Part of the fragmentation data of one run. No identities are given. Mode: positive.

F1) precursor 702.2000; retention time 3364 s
237.0797, 100 | 238.0804, 25 | 239.0764, 34

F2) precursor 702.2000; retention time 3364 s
207.1301, 7 | 237.0722, 100 | 238.0712, 35 | 239.0474, 44 | 311.0729, 11 | 312.0848, 5 | 313.1179, 11 | 357.0338, 5 | 385.1785, 7 | 387.1892, 6 | 431.0794, 7 | 561.6082, 5

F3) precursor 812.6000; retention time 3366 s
184.0126, 100 | 185.0333, 19 | 186.0100, 4 | 812.5974, 23

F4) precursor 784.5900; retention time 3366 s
184.0367, 27 | 600.5808, 16 | 601.5729, 9 | 723.8678, 15 | 724.5811, 100 | 725.4862, 59

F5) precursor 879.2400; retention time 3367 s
302.0157, 23 | 342.0875, 22 | 354.4023, 21 | 355.0939, 37 | 430.1259, 20 | 432.2799, 22 | 478.4389, 98 | 492.1941, 22 | 504.3751, 36 | 506.4571, 44 | 522.2050, 20 | 536.2255, 25 | 563.6835, 40 | 567.2729, 24 | 577.1932, 47 | 579.7104, 24 | 605.5304, 28 | 640.2328, 20 | 662.8160, 18 | 667.6666, 19 | 693.5476, 22 | 698.3792, 36 | 714.5105, 22 | 716.6327, 24 | 734.7098, 27 | 761.7123, 54 | 782.5648, 33 | 785.6249, 21 | 802.3002, 100 | 816.5497, 48 | 818.6200, 51 | 819.5516, 29 | 823.2742, 45 | 833.7582, 27 | 834.5635, 47 | 861.7589, 81

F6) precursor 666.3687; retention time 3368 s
223.0519, 5 | 271.2060, 7 | 279.1147, 10 | 335.1774, 9 | 433.1543, 8 | 453.1232, 10 | 509.1853, 41 | 565.2483, 12 | 621.3109, 100

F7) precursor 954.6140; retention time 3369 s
328.1644, 29 | 369.7672, 13 | 429.5266, 12 | 430.3371, 29 | 431.1164, 15 | 507.4108, 11 | 522.3448, 20 | 527.3457, 20 | 541.2304, 12 | 574.6357, 22 | 612.6844, 18 | 625.4958, 11 | 641.3279, 11 | 674.2036, 13 | 734.6278, 16 | 744.5273, 16 | 748.8971, 13 | 756.5414, 11 | 757.6124, 16 | 769.0391, 14 | 770.6091, 11 | 780.1083, 17 | 782.7949, 14 | 808.5493, 43 | 824.5864, 15 | 832.2654, 14 | 850.8461, 11 | 864.8058, 15 | 891.0703, 30 | 891.7504, 16 | 894.8524, 19 | 895.6926, 12 | 898.6021, 12 | 918.7789, 21 | 935.6313, 17 | 936.8257, 100

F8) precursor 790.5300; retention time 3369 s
120.9665, 15 | 164.0087, 41 | 184.0736, 27 | 341.3058, 6 | 605.5513, 5 | 627.5358, 19 | 649.5178, 100 | 747.4956, 30 | 790.5370, 13

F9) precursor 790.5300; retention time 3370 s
184.0026, 5 | 605.5853, 26 | 649.5409, 100 | 667.6342, 7 | 731.5581, 4 | 747.4735, 96 | 748.1243, 5

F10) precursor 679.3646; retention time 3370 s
183.9902, 33 | 185.1357, 5 | 551.2656, 6 | 581.4512, 9 | 591.2754, 4 | 605.5490, 8 | 607.4388, 8 | 616.6257, 6 | 619.5521, 7 | 623.4856, 54 | 633.6780, 44 | 634.5770, 28 | 635.2735, 7 | 637.3939, 18 | 643.3370, 4 | 660.7425, 23 | 661.5270, 100 | 662.5124, 17

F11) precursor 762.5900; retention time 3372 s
184.0136, 100 | 184.9840, 30 | 185.9918, 10

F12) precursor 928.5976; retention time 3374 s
506.3902, 7 | 526.4138, 9 | 723.5669, 13 | 782.5709, 100 | 788.5082, 7 | 840.4557, 4 | 858.2080, 5 | 868.7050, 19 | 869.6335, 6 | 870.7366, 8 | 909.9594, 5 | 910.8173, 18 | 928.5995, 42

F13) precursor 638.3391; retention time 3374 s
147.1170, 16 | 148.1208, 8 | 184.0734, 25 | 239.0464, 6 | 240.0496, 4 | 283.2633, 19 | 284.2676, 5 | 309.2800, 4 | 311.2958, 12 | 337.0242, 54 | 338.0277, 26 | 393.0869, 46 | 394.0898, 32 | 449.1491, 9 | 450.1509, 12 | 469.1191, 8 | 470.1217, 18 | 525.1796, 22 | 526.1836, 70 | 581.2437, 33 | 582.2460, 100

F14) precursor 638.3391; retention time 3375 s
581.2855, 20 | 582.2686, 100 | 620.7010, 5 | 621.4194, 17

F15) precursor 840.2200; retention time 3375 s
146.9822, 8 | 184.0735, 100 | 185.0773, 18 | 186.0778, 10 | 222.0140, 9 | 262.0510, 16 | 599.4984, 4 | 723.4948, 4

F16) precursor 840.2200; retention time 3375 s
184.0133, 18 | 262.0701, 8 | 268.9882, 9 | 343.0408, 18 | 344.0281, 12 | 345.0154, 11 | 355.0698, 8 | 356.0802, 9 | 357.0883, 24 | 358.0782, 17 | 359.0977, 20 | 372.1192, 13 | 373.1242, 39 | 374.1004, 26 | 375.0948, 29 | 376.1271, 11 | 430.1533, 9 | 431.1208, 25 | 432.1358, 29 | 433.1214, 28 | 434.1838, 12 | 446.1853, 10 | 447.1388, 30 | 448.1562, 29 | 449.1627, 40 | 450.1565, 21 | 451.1434, 15 | 653.6347, 8 | 654.6153, 48 | 655.6438, 100 | 742.7571, 7 | 757.6365, 24 | 780.5914, 9 | 781.5856, 18 | 782.6508, 37 | 822.6630, 10

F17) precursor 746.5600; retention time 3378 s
184.0007, 21 | 577.5518, 5 | 603.6218, 9 | 604.6401, 13 | 605.5651, 100 | 703.4875, 15

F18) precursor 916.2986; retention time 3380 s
289.1384, 21 | 289.9824, 9 | 472.0524, 8 | 475.1101, 8 | 549.4414, 13 | 565.2621, 11 | 617.6863, 17 | 627.5742, 11 | 632.4971, 8 | 660.4983, 11 | 731.7739, 27 | 751.3730, 8 | 754.7751, 10 | 756.6678, 18 | 785.7601, 12 | 821.4304, 23 | 828.3472, 9 | 829.4983, 15 | 831.7074, 13 | 833.7518, 100 | 834.7053, 54 | 839.1104, 12 | 851.7054, 29 | 852.9821, 11 | 853.8873, 18 | 855.6519, 27 | 856.6040, 29 | 857.6779, 24 | 858.6765, 18 | 863.5464, 15 | 871.8447, 9 | 881.7708, 45 | 884.9556, 14 | 897.8273, 62 | 898.8229, 62 | 899.8768, 12

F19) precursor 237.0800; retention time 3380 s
116.9683, 100 | 134.9789, 11 | 195.0363, 99 | 237.0799, 47

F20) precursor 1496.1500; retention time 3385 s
734.6479, 57 | 735.6316, 99 | 736.6152, 51 | 748.6617, 10 | 749.5992, 14 | 750.7186, 10 | 760.6560, 53 | 761.6425, 100 | 762.6514, 68 | 774.6978, 7 | 775.6772, 11 | 776.6735, 9 | 918.8945, 6 | 944.7836, 6 | 945.8265, 5 | 1437.1538, 11

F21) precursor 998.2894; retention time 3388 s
221.0286, 5 | 267.0503, 15 | 281.0318, 32 | 298.9900, 5 | 341.0590, 20 | 355.1534, 44 | 371.1924, 24 | 429.1107, 48 | 438.8107, 6 | 445.1120, 27 | 503.1942, 33 | 577.4861, 7 | 593.2798, 11 | 609.5326, 6 | 610.3778, 4 | 747.5706, 6 | 765.4972, 8 | 835.7007, 8 | 856.9792, 4 | 862.8621, 5 | 866.7126, 6 | 880.3516, 4 | 907.7260, 4 | 948.1437, 6 | 961.6841, 11 | 962.6937, 24 | 963.3259, 100 | 978.4847, 4 | 979.8857, 8 | 980.9915, 9

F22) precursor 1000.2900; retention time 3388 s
221.1647, 7 | 223.0812, 8 | 267.1577, 4 | 298.1387, 8 | 325.0861, 7 | 341.0242, 13 | 355.2018, 6 | 356.2292, 13 | 357.0579, 7 | 371.1712, 9 | 373.2830, 15 | 429.2317, 19 | 430.2779, 37 | 431.3443, 5 | 445.2638, 6 | 446.2316, 7 | 447.1897, 8 | 503.1552, 20 | 504.2575, 11 | 505.1266, 5 | 506.6013, 7 | 657.3568, 4 | 837.0431, 4 | 856.7584, 4 | 921.5106, 8 | 927.8187, 7 | 940.4623, 8 | 964.2292, 23 | 965.2870, 100 | 983.0576, 7

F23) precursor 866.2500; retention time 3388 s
184.1819, 14 | 267.0641, 16 | 269.0389, 22 | 281.1483, 14 | 283.2368, 14 | 343.1465, 17 | 355.1840, 41 | 356.1821, 29 | 357.1881, 62 | 372.2138, 61 | 373.2458, 51 | 374.1616, 26 | 375.2538, 19 | 429.2089, 25 | 430.2348, 18 | 431.1245, 32 | 432.1389, 21 | 433.1090, 37 | 447.2556, 52 | 448.3728, 26 | 449.1194, 38 | 450.2221, 15 | 503.1654, 26 | 577.1688, 18 | 579.3226, 18 | 681.7139, 60 | 783.6947, 53 | 784.7277, 47 | 803.6310, 29 | 805.4098, 15 | 806.7455, 44 | 808.6725, 34 | 817.1194, 100 | 831.3549, 47 | 848.0796, 43 | 848.8840, 18

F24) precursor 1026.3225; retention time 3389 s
267.0568, 11 | 281.0612, 23 | 282.0631, 5 | 297.1578, 5 | 341.0728, 27 | 355.0702, 70 | 356.0060, 6 | 371.1977, 38 | 429.1648, 100 | 445.1214, 19 | 503.1669, 77 | 504.0667, 7 | 519.2410, 17 | 586.4525, 8 | 725.2764, 9 | 741.0227, 9 | 742.5920, 5 | 752.5193, 6 | 787.1223, 5 | 789.0304, 6 | 807.6898, 5 | 808.7427, 8 | 951.7909, 4 | 962.7124, 25 | 963.4247, 43 | 970.7292, 25 | 995.6644, 4 | 1007.9497, 12 | 1008.6819, 5

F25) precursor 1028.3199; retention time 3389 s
266.9567, 24 | 268.0104, 14 | 281.0792, 74 | 282.0934, 41 | 299.1702, 21 | 326.0792, 16 | 341.0388, 18 | 343.0418, 27 | 355.2613, 100 | 356.0412, 21 | 371.2087, 40 | 373.1381, 40 | 429.1561, 95 | 430.1916, 42 | 431.1292, 77 | 503.1301, 75 | 504.1799, 53 | 505.1626, 94 | 575.2546, 14 | 651.2919, 18 | 695.2457, 16 | 735.6184, 18 | 756.7719, 22 | 782.6469, 21 | 832.5566, 16 | 863.2375, 20 | 882.0248, 19 | 923.3833, 14 | 928.0713, 17 | 949.3165, 18 | 965.1581, 81 | 968.9858, 17 | 970.7291, 18 | 972.7759, 33 | 1010.4144, 24 | 1011.0396, 16

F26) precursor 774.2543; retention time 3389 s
95.0858, 5 | 120.9663, 21 | 121.1012, 4 | 146.9820, 29 | 164.0085, 19 | 184.0735, 100 | 185.0774, 7 | 198.0892, 7 | 279.2689, 7 | 285.0096, 7 | 355.0701, 16 | 359.0294, 7 | 385.2739, 11 | 491.2534, 7 | 633.5222, 13 | 649.5157, 14 | 650.5186, 10 | 731.4996, 13

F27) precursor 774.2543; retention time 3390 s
183.9902, 15 | 222.9835, 6 | 266.9561, 11 | 280.9916, 28 | 297.0179, 21 | 341.0037, 17 | 355.0444, 64 | 371.0668, 95 | 385.3308, 11 | 386.2703, 6 | 390.2485, 34 | 429.0634, 44 | 445.0588, 100 | 503.0422, 11 | 519.1251, 26 | 593.1447, 5 | 633.5277, 14 | 649.5449, 84 | 650.5574, 50 | 651.6076, 8 | 714.5146, 18 | 715.4641, 8 | 730.5842, 14 | 731.5475, 76 | 756.5977, 10

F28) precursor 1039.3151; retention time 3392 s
266.9027, 17 | 295.1812, 43 | 296.9987, 19 | 336.1909, 18 | 355.1100, 35 | 355.9031, 21 | 459.2781, 26 | 503.1584, 24 | 549.1764, 20 | 566.5886, 29 | 577.1387, 16 | 640.0570, 20 | 665.6913, 17 | 697.7610, 23 | 705.5009, 18 | 709.7595, 16 | 715.2903, 23 | 726.9238, 19 | 731.1404, 28 | 742.3423, 32 | 779.1063, 16 | 814.6892, 16 | 832.7336, 36 | 864.0969, 21 | 875.1112, 18 | 899.7069, 55 | 929.4287, 27 | 944.5142, 19 | 958.7338, 16 | 977.4637, 21 | 979.1954, 17 | 1004.6815, 23 | 1009.1566, 24 | 1021.9509, 100 | 1022.8375, 54 | 1039.3241, 17

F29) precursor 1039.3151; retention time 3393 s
283.1683, 27 | 298.1996, 26 | 327.7365, 86 | 333.3280, 48 | 488.4363, 40 | 501.2607, 29 | 513.4622, 30 | 550.0344, 45 | 624.3455, 51 | 651.2529, 27 | 659.2603, 46 | 679.4944, 38 | 698.2819, 48 | 741.7067, 42 | 743.3954, 30 | 758.3871, 56 | 771.0272, 31 | 772.0183, 56 | 783.8112, 53 | 789.8322, 33 | 816.5339, 26 | 832.3176, 31 | 834.8306, 62 | 850.7563, 40 | 869.0166, 45 | 893.4833, 49 | 951.0367, 29 | 961.8938, 43 | 980.0508, 100 | 981.1968, 71 | 983.7156, 39 | 985.6472, 54 | 995.9197, 56 | 1020.7913, 56 | 1021.8403, 90 | 1022.5049, 42

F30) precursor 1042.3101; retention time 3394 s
281.0527, 16 | 295.0794, 10 | 335.1856, 9 | 472.2858, 10 | 489.2308, 14 | 504.4855, 10 | 520.2167, 16 | 590.4053, 34 | 602.5298, 23 | 603.8713, 10 | 637.5535, 9 | 683.2393, 10 | 696.5638, 13 | 697.5779, 10 | 699.7622, 16 | 721.2379, 16 | 751.9467, 10 | 757.3680, 13 | 773.3079, 12 | 777.2687, 14 | 789.2535, 15 | 798.5548, 10 | 806.5380, 100 | 807.4283, 21 | 823.5421, 19 | 824.5798, 34 | 832.7449, 32 | 858.6586, 14 | 885.3628, 9 | 901.8234, 15 | 912.8049, 9 | 944.9911, 11 | 982.0950, 28 | 986.6971, 32 | 1024.2209, 37 | 1025.2290, 17

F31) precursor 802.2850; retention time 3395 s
184.0270, 100 | 281.1181, 10 | 297.0594, 14 | 339.1711, 6 | 341.1116, 14 | 355.1003, 43 | 371.1155, 71 | 387.3506, 14 | 390.2757, 62 | 413.3085, 28 | 414.3306, 9 | 416.4187, 31 | 417.3971, 6 | 429.0992, 29 | 445.1366, 56 | 503.1718, 8 | 504.4558, 13 | 519.2535, 18 | 593.2781, 7 | 617.6324, 12 | 618.5846, 6 | 659.3348, 6 | 659.9670, 6 | 660.6411, 18 | 661.6808, 21 | 677.8358, 8 | 732.6279, 6 | 741.7855, 8 | 742.6147, 50 | 743.5881, 56 | 744.6647, 30 | 758.5404, 15 | 759.6882, 10 | 783.6482, 44 | 784.6389, 80 | 785.6484, 7

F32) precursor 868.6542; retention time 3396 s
433.1402, 5 | 564.3417, 5 | 584.3384, 4 | 601.5475, 4 | 683.6694, 75 | 685.4929, 5 | 756.6077, 4 | 757.6584, 5 | 770.7656, 5 | 781.6196, 6 | 782.9142, 5 | 783.6350, 100 | 808.6250, 9 | 809.6146, 14 | 810.6993, 16 | 850.8459, 20 | 851.8030, 4

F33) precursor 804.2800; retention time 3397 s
184.1278, 43 | 281.1185, 6 | 355.1739, 12 | 371.0836, 8 | 372.1910, 7 | 373.0763, 8 | 390.3130, 7 | 391.3264, 9 | 415.3296, 8 | 429.1146, 7 | 431.1099, 7 | 445.2572, 13 | 447.2038, 7 | 489.0437, 8 | 506.4082, 5 | 521.0757, 6 | 605.6803, 11 | 619.7017, 21 | 621.5343, 15 | 635.8237, 9 | 636.7287, 8 | 662.5195, 8 | 663.6285, 40 | 676.7441, 9 | 681.5547, 9 | 743.6322, 5 | 744.6619, 25 | 745.5444, 100 | 746.6993, 7 | 747.6145, 5 | 759.3495, 5 | 760.6641, 6 | 761.6136, 17 | 785.6528, 33 | 786.6461, 22 | 787.6711, 5

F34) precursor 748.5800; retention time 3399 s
183.9969, 100 | 364.2107, 57 | 385.2593, 24 | 607.5533, 8 | 650.5017, 6 | 705.5272, 25 | 730.5175, 11

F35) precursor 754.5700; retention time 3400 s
95.0859, 4 | 121.1014, 4 | 146.9819, 8 | 266.2845, 6 | 267.2879, 6 | 364.2618, 14 | 365.2650, 20 | 366.2677, 9 | 389.3059, 52 | 390.3093, 100 | 391.3123, 76 | 549.4880, 4 | 571.4703, 10 | 695.4540, 5

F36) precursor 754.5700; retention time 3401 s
364.2852, 75 | 365.2814, 100 | 366.2867, 48 | 389.3427, 22 | 390.3199, 47 | 391.3475, 37 | 613.6196, 15 | 695.5164, 22 | 736.6411, 32

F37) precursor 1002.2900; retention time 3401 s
268.8935, 9 | 365.2990, 24 | 373.0421, 8 | 400.0976, 9 | 429.5244, 11 | 430.1607, 14 | 506.2292, 14 | 522.3070, 6 | 533.5509, 6 | 564.7294, 6 | 582.2753, 9 | 700.6609, 9 | 701.5669, 6 | 703.5172, 7 | 728.6300, 10 | 734.6672, 7 | 749.4177, 10 | 756.5370, 8 | 763.6678, 7 | 766.5735, 61 | 784.5360, 100 | 801.7577, 8 | 813.7965, 6 | 820.7113, 6 | 830.4756, 10 | 856.8313, 20 | 898.7000, 8 | 917.6708, 11 | 920.4197, 9 | 923.9177, 7 | 942.2717, 17 | 957.0581, 15 | 967.2054, 42 | 983.9989, 35 | 984.8087, 28 | 985.9795, 11

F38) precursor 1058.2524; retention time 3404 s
267.0338, 14 | 268.0312, 8 | 281.1188, 17 | 355.0268, 36 | 356.0526, 18 | 372.1978, 9 | 401.0080, 9 | 415.0634, 11 | 429.1642, 11 | 430.0716, 12 | 432.1434, 13 | 433.3207, 8 | 445.1099, 10 | 446.2277, 8 | 488.9914, 19 | 490.0464, 18 | 504.2581, 15 | 563.1021, 24 | 564.2255, 39 | 578.9695, 7 | 637.2639, 9 | 638.1371, 11 | 653.1733, 18 | 654.1197, 33 | 711.1936, 18 | 712.1714, 19 | 727.1864, 8 | 728.1138, 22 | 785.0852, 21 | 786.1279, 35 | 802.2272, 13 | 998.8806, 8 | 1003.8625, 8 | 1008.0391, 9 | 1024.1019, 100 | 1041.8666, 10

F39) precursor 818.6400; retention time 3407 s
184.0152, 42 | 355.0747, 4 | 503.0369, 4 | 562.2997, 4 | 633.5950, 100 | 677.5919, 68 | 695.5770, 7 | 741.2036, 5 | 755.7562, 6 | 758.5017, 14 | 759.5527, 25 | 760.6169, 69 | 773.8499, 7 | 774.9725, 8 | 775.6952, 13 | 800.0114, 9 | 800.6840, 35 | 801.6371, 8

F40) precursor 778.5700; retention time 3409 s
385.3036, 13 | 386.3090, 24 | 387.3155, 17 | 389.3575, 39 | 390.3066, 100 | 392.3312, 49 | 393.3054, 72 | 394.2826, 35 | 637.6067, 10 | 759.6064, 5 | 760.5858, 37

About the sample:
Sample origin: Mus musculus
Instrument: LTQ Orbitrap Velos
Method: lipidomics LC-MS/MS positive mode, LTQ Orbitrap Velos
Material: lung
Treatment: mock infection (PBS)
Time: 2 days
Project: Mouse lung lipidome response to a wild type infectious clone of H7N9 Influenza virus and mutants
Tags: omics, lipidomics, H7N9
